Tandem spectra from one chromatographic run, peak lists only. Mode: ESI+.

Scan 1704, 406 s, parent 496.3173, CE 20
184.074,100 | 104.107,75 | 478.330,6 | 185.077,5 | 86.096,4 | 105.111,4

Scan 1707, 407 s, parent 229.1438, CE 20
95.086,100 | 109.101,85

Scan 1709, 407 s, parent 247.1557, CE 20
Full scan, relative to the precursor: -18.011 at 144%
88.075,100

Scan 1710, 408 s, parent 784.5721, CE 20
184.073,100 | 782.570,54 | 185.077,10

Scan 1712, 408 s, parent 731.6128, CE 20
184.074,100 | 729.588,26 | 731.606,18

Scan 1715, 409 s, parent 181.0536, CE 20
69.033,100

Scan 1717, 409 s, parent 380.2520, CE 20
264.267,100 | 265.272,19

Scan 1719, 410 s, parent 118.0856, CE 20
72.081,100

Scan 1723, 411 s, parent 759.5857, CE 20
184.074,100 | 185.077,6 | 757.561,3

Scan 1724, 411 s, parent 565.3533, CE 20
104.108,100

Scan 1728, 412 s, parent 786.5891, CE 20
184.074,100 | 786.599,79 | 784.585,69 | 783.575,14

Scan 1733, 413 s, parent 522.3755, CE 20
184.074,100 | 104.107,84 | 520.341,59 | 185.077,6 | 86.097,4 | 506.361,3 | 105.110,3

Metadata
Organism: Homo sapiens
MS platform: Bruker Impact II QqTOF
Material: serum
Clinical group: compensated NAFLD-related cirrhosis
Method: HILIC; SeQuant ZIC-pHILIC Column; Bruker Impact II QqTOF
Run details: chromatography: HILIC; SeQuant ZIC-pHILIC Column
Project: Cirrhosis-related metabolomics study
Repository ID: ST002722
